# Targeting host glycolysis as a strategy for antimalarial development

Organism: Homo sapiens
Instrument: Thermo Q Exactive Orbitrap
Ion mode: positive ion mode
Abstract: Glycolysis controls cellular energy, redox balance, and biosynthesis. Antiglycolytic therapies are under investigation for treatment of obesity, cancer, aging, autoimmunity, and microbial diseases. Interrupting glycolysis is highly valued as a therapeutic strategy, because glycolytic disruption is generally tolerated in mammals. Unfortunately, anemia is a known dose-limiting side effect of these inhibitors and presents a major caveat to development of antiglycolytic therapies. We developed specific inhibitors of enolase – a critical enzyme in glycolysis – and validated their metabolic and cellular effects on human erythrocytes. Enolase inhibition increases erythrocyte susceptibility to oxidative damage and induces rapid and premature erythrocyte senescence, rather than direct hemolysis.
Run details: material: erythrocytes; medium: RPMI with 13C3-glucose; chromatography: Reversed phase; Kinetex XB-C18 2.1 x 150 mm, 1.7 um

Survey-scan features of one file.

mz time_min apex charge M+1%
358.835 1.10 1.5e6 - -
562.797 1.10 1.5e6 1 8
546.823 1.10 1.3e6 - -
208.884 1.10 1.1e6 - -
442.796 1.10 1.0e6 - -
646.758 1.10 9.3e5 1 13
512.782 1.10 5.9e5 - -
526.757 1.10 5.4e5 - -
594.745 1.10 4.8e5 - -
360.832 1.10 4.2e5 - -
444.794 1.10 3.8e5 - -
122.925 1.11 3.4e7 1 1
236.080 1.11 1.5e6 - -
84.912 1.11 1.0e6 - -
200.068 1.11 9.1e5 - -
192.910 1.11 8.6e5 - -
86.909 1.11 4.2e5 - -
383.005 1.12 1.1e7 1 9
367.031 1.12 6.6e6 1 10
398.979 1.12 6.4e6 1 10
450.993 1.12 6.1e6 1 12
466.967 1.12 4.3e6 1 13
435.019 1.12 3.1e6 - -
534.954 1.12 2.8e6 - -
518.980 1.12 2.7e6 - -
351.057 1.12 2.3e6 - -
602.942 1.12 2.1e6 - -
670.929 1.12 1.6e6 - -
618.915 1.12 1.5e6 - -
550.928 1.12 1.5e6 - -
686.903 1.12 1.5e6 - -
586.968 1.12 1.5e6 - -
503.006 1.12 1.5e6 - -
482.941 1.12 1.3e6 - -
654.955 1.12 9.4e5 - -
419.045 1.12 9.1e5 - -
702.876 1.12 8.8e5 - -
255.136 1.12 7.9e5 - -
754.890 1.12 7.7e5 - -
536.952 1.12 7.6e5 - -
570.994 1.12 6.7e5 - -
738.916 1.12 6.5e5 - -
620.913 1.12 5.3e5 - -
552.926 1.12 5.2e5 - -
822.878 1.12 4.6e5 - -
456.938 1.12 4.2e5 - -
440.964 1.12 3.8e5 - -
299.044 1.13 6.3e7 1 9
315.018 1.13 5.9e7 1 9
283.070 1.13 1.6e7 1 8
317.115 1.13 1.9e6 1 18
643.086 1.13 1.8e6 - -
287.162 1.13 1.7e6 - -
90.056 1.13 1.5e6 - -
543.151 1.13 1.2e6 - -
727.047 1.13 1.2e6 - -
627.112 1.13 1.1e6 - -
301.141 1.13 9.0e5 - -
795.034 1.13 7.6e5 - -
213.075 1.13 5.3e5 - -
319.012 1.13 5.3e5 - -
192.999 1.13 4.9e5 - -
277.062 1.14 4.5e8 1 8
261.088 1.14 2.2e8 1 8
104.108 1.14 1.4e7 1 6
575.098 1.14 8.2e6 1 19
175.119 1.14 7.2e6 1 6
170.033 1.14 6.2e6 - -
591.072 1.14 5.9e6 1 21
537.143 1.14 5.3e6 1 22
559.124 1.14 5.1e6 1 22
553.117 1.14 3.2e6 1 17
521.169 1.14 3.0e6 1 23
207.014 1.14 2.3e6 - -
179.129 1.14 2.0e6 2 25
222.988 1.14 2.0e6 - -
775.241 1.14 1.9e6 - -
759.267 1.14 1.8e6 - -
156.077 1.14 1.7e6 - -
84.045 1.14 1.6e6 - -
797.223 1.14 1.5e6 - -
281.056 1.14 1.4e6 - -
136.048 1.14 1.4e6 - -
819.205 1.14 1.3e6 - -
813.196 1.14 1.1e6 - -
191.040 1.14 8.9e5 - -
69.265 1.14 8.3e5 - -
265.112 1.14 7.0e5 - -
152.022 1.14 6.5e5 - -
791.215 1.14 5.1e5 - -
302.115 1.14 4.8e5 - -
184.095 1.14 4.5e5 - -
65.271 1.14 4.5e5 - -
220.106 1.14 3.7e5 - -
239.106 1.15 7.3e8 1 8
477.205 1.15 1.3e8 1 18
147.076 1.15 6.9e7 1 8
515.161 1.15 1.8e7 1 18
162.113 1.15 1.6e7 1 7
499.187 1.15 1.5e7 1 17
715.303 1.15 1.2e7 1 29
146.118 1.15 6.8e6 1 10
737.285 1.15 6.7e6 1 34
185.032 1.15 5.2e6 - -
240.104 1.15 4.1e6 - -
169.058 1.15 4.0e6 1 5
753.259 1.15 2.7e6 1 26
371.196 1.15 1.7e6 - -
154.059 1.15 1.7e6 - -
407.157 1.15 1.5e6 - -
155.043 1.15 8.9e5 - -
99.093 1.15 8.5e5 - -
413.217 1.15 8.0e5 - -
151.048 1.15 7.9e5 - -
185.129 1.15 7.6e5 - -
292.017 1.15 7.4e5 - -
295.026 1.15 6.4e5 - -
171.017 1.15 6.1e5 - -
369.217 1.15 4.6e5 - -
152.032 1.15 4.5e5 - -
392.157 1.15 4.5e5 - -
293.026 1.15 4.4e5 - -
214.141 1.15 4.1e5 - -
110.072 1.15 4.0e5 - -
187.030 1.15 3.8e5 - -
130.050 1.16 6.2e7 1 5
385.175 1.16 3.1e7 1 15
90.056 1.16 1.4e7 1 4
120.066 1.16 1.2e7 1 4
133.061 1.16 8.1e6 1 5
106.050 1.16 6.9e6 - -
114.067 1.16 3.2e6 - -
371.159 1.16 3.0e6 1 17
76.040 1.16 2.1e6 - -
296.066 1.16 2.0e6 - -
101.072 1.16 2.0e6 - -
280.092 1.16 1.4e6 - -
158.961 1.16 1.2e6 - -
87.056 1.16 1.1e6 - -
242.642 1.16 1.1e6 - -
358.164 1.16 9.4e5 - -
88.040 1.16 9.0e5 - -
93.066 1.16 9.0e5 - -
414.202 1.16 8.6e5 - -
152.038 1.16 7.2e5 - -
214.059 1.16 6.0e5 - -
344.149 1.16 5.9e5 - -
99.513 1.16 5.6e5 - -
138.054 1.16 5.3e5 - -
221.095 1.16 4.7e5 - -
87.045 1.16 3.4e5 - -
132.077 1.17 2.0e8 1 0
79.022 1.17 4.1e7 - -
156.042 1.17 1.2e7 1 5
133.080 1.17 9.0e6 1 10
140.068 1.17 8.6e6 1 7
258.110 1.17 8.5e6 1 10
84.045 1.17 7.3e6 1 4
129.066 1.17 7.2e6 1 6
370.176 1.17 4.9e6 1 15
176.103 1.17 3.5e6 - -
159.077 1.17 3.4e6 - -
102.056 1.17 2.8e6 - -
370.164 1.17 2.5e6 - -
133.074 1.17 2.2e6 - -
184.073 1.17 1.7e6 - -
83.061 1.17 1.5e6 - -
86.061 1.17 1.3e6 - -
104.071 1.17 1.0e6 - -
114.055 1.17 8.5e5 - -
230.114 1.17 8.3e5 - -
115.087 1.17 7.3e5 - -
148.074 1.17 6.7e5 - -
198.085 1.17 5.0e5 - -
323.145 1.17 4.6e5 - -
166.053 1.17 4.3e5 - -
113.071 1.17 4.3e5 - -
348.111 1.17 4.2e5 - -
349.616 1.17 3.5e5 - -
118.087 1.18 2.5e8 1 6
116.071 1.18 9.3e7 1 6
206.063 1.18 5.5e7 1 3
203.053 1.18 5.0e7 1 6
222.037 1.18 2.0e7 - -
219.027 1.18 1.9e7 1 7
74.061 1.18 8.1e6 1 5
386.126 1.18 6.2e6 - -
389.136 1.18 3.5e6 - -
160.097 1.18 3.4e6 - -
444.161 1.18 3.2e6 - -
249.156 1.18 2.9e6 - -
383.116 1.18 2.8e6 - -
441.151 1.18 2.7e6 1 19
201.107 1.18 2.0e6 - -
198.097 1.18 1.9e6 - -
85.029 1.18 1.7e6 - -
146.081 1.18 1.6e6 - -
126.022 1.18 1.6e6 - -
530.116 1.18 1.5e6 1 43
224.035 1.18 1.2e6 - -
320.598 1.18 1.1e6 - -
119.084 1.18 1.1e6 - -
263.073 1.18 1.0e6 - -
177.164 1.18 9.7e5 - -
235.165 1.18 8.6e5 - -
257.147 1.18 8.5e5 - -
297.013 1.18 7.8e5 - -
291.581 1.18 7.7e5 - -
109.102 1.18 7.5e5 - -
191.103 1.18 7.3e5 - -
86.033 1.18 7.3e5 - -
127.112 1.18 6.4e5 - -
148.004 1.18 6.4e5 - -
475.091 1.18 6.0e5 - -
533.125 1.18 6.0e5 - -
115.076 1.18 5.9e5 - -
472.081 1.18 5.9e5 - -
127.039 1.18 5.6e5 - -
199.169 1.18 5.4e5 - -
624.201 1.18 5.0e5 - -
195.174 1.18 4.9e5 - -
229.088 1.18 4.8e5 - -
176.128 1.18 4.7e5 - -
99.045 1.18 4.6e5 - -
322.104 1.18 4.4e5 - -
136.022 1.18 4.2e5 - -
394.141 1.18 4.2e5 - -
163.075 1.18 4.1e5 - -
102.092 1.18 4.1e5 - -
139.112 1.18 4.1e5 - -
157.134 1.18 3.6e5 - -
200.085 1.18 3.5e5 - -
73.066 1.18 3.5e5 - -
70.066 1.19 7.2e6 - -
138.055 1.19 4.4e6 - -
149.023 1.19 2.7e6 - -
113.108 1.19 1.9e6 - -
354.169 1.19 1.7e6 - -
417.055 1.19 1.2e6 - -
279.159 1.19 1.0e6 - -
386.159 1.19 9.5e5 - -
198.124 1.19 5.8e5 - -
249.206 1.19 5.6e5 - -
296.010 1.19 5.6e5 - -
144.102 1.20 3.3e7 1 8
81.018 1.20 1.4e7 - -
244.079 1.20 1.5e6 - -
188.128 1.20 1.1e6 - -
159.113 1.20 7.2e5 - -
80.050 1.20 5.2e5 - -
79.022 1.21 2.6e9 - -
204.123 1.21 5.1e7 1 10
72.082 1.21 2.6e7 - -
160.133 1.21 1.6e7 1 8
192.160 1.21 5.3e6 - -
134.027 1.21 4.5e6 - -
203.139 1.21 2.5e6 - -
186.113 1.21 2.1e6 - -
172.133 1.21 8.7e5 - -
175.108 1.21 7.5e5 - -
356.185 1.21 6.1e5 - -
149.064 1.21 5.5e5 - -
132.102 1.22 3.1e8 1 6
86.097 1.22 9.1e7 1 6
101.004 1.22 7.6e7 1 2
182.081 1.22 4.1e7 1 10
123.056 1.22 3.9e7 1 7
241.155 1.22 2.9e7 1 13
150.058 1.22 2.7e7 - -
136.076 1.22 1.6e7 - -
229.155 1.22 1.6e7 1 12
218.139 1.22 1.3e7 1 13
165.055 1.22 8.8e6 - -
210.116 1.22 7.0e6 - -
133.032 1.22 6.3e6 - -
123.044 1.22 6.2e6 - -
230.096 1.22 5.8e6 - -
375.224 1.22 5.4e6 - -
262.128 1.22 3.4e6 - -
147.044 1.22 3.3e6 - -
104.053 1.22 2.9e6 - -
262.165 1.22 2.8e6 - -
205.119 1.22 2.1e6 - -
215.139 1.22 1.9e6 - -
370.201 1.22 1.6e6 - -
246.091 1.22 1.6e6 - -
133.099 1.22 1.1e6 - -
246.145 1.22 1.0e6 - -
274.085 1.22 8.4e5 - -
102.003 1.22 6.6e5 - -
121.065 1.22 5.9e5 - -
248.148 1.22 5.3e5 - -
79.022 1.23 2.9e9 - -
166.086 1.23 1.2e7 1 12
120.081 1.23 1.1e7 1 10
116.978 1.23 7.4e6 - -
179.017 1.23 5.8e6 - -
507.354 1.23 5.7e6 1 25
188.071 1.23 4.0e6 - -
757.401 1.23 3.7e6 - -
721.478 1.23 2.5e6 - -
493.339 1.23 1.2e6 - -
841.611 1.23 1.1e6 - -
138.018 1.23 5.3e5 - -
414.215 1.24 4.9e6 1 20
721.335 1.24 3.7e6 - -
797.213 1.24 3.2e6 - -
398.242 1.24 2.2e6 - -
205.097 1.24 2.1e6 - -
841.056 1.24 1.8e6 - -
658.743 1.24 1.7e6 - -
797.369 1.24 1.5e6 - -
842.447 1.24 1.3e6 - -
796.318 1.24 1.2e6 - -
687.728 1.24 1.0e6 - -
721.577 1.24 9.7e5 - -
491.323 1.24 9.1e5 - -
841.389 1.25 5.2e6 - -
757.200 1.25 5.0e6 1 40
841.166 1.25 4.5e6 3 84
796.895 1.25 3.0e6 - -
688.548 1.25 2.8e6 - -
797.317 1.25 2.7e6 - -
688.412 1.25 2.3e6 1 46
890.765 1.25 2.2e6 - -
689.275 1.25 2.1e6 - -
658.654 1.25 2.1e6 - -
890.651 1.25 2.0e6 1 42
890.881 1.25 2.0e6 - -
658.698 1.25 1.9e6 - -
658.610 1.25 1.8e6 - -
757.503 1.25 1.7e6 - -
797.423 1.25 1.7e6 - -
721.953 1.25 1.6e6 - -
688.319 1.25 1.5e6 1 62
890.938 1.25 1.3e6 - -
688.730 1.25 1.3e6 - -
157.028 1.25 1.1e6 - -
614.357 1.25 7.6e5 - -
79.020 1.26 1.8e7 - -
757.453 1.26 5.5e6 - -
721.288 1.26 5.2e6 - -
757.252 1.26 4.7e6 1 30
841.333 1.26 4.7e6 - -
721.240 1.26 4.6e6 - -
757.351 1.26 4.2e6 - -
797.160 1.26 3.8e6 - -
688.457 1.26 3.6e6 - -
757.301 1.26 3.6e6 1 41
721.382 1.26 3.5e6 - -
688.593 1.26 3.5e6 - -
841.278 1.26 3.3e6 - -
688.366 1.26 3.1e6 1 36
796.948 1.26 3.0e6 1 69
721.098 1.26 3.0e6 3 116
721.143 1.26 3.0e6 1 63
688.639 1.26 2.9e6 - -
658.569 1.26 2.7e6 - -
842.112 1.26 2.6e6 - -
842.168 1.26 2.5e6 - -
757.100 1.26 2.5e6 - -
688.683 1.26 2.0e6 - -
658.786 1.26 1.8e6 - -
890.824 1.26 1.7e6 - -
721.526 1.26 1.4e6 3 76
754.352 1.26 1.3e6 - -
890.470 1.26 1.2e6 - -
686.545 1.26 1.1e6 - -
659.348 1.26 1.1e6 - -
721.668 1.26 1.1e6 3 116
796.843 1.26 1.0e6 - -
794.892 1.26 1.0e6 - -
689.093 1.26 9.4e5 - -
719.812 1.26 8.7e5 - -
756.403 1.26 8.2e5 - -
841.778 1.26 7.4e5 - -
189.074 1.26 5.2e5 - -
797.106 1.27 4.9e6 1 20
797.054 1.27 4.8e6 1 52
841.445 1.27 3.7e6 - -
841.222 1.27 3.5e6 - -
797.001 1.27 3.4e6 1 69
721.193 1.27 3.4e6 - -
688.502 1.27 3.3e6 1 35
797.265 1.27 3.1e6 - -
722.050 1.27 2.9e6 - -
758.101 1.27 2.5e6 - -
841.557 1.27 2.2e6 - -
757.050 1.27 2.1e6 2 82
659.305 1.27 9.1e5 - -
719.381 1.27 6.0e5 - -
757.151 1.28 3.4e6 1 73
797.844 1.28 2.6e6 - -
797.894 1.28 2.2e6 - -
722.098 1.28 2.1e6 - -
890.588 1.28 2.0e6 - -
841.000 1.28 1.8e6 1 62
797.792 1.28 1.7e6 - -
145.988 1.28 1.6e6 - -
890.709 1.28 1.4e6 - -
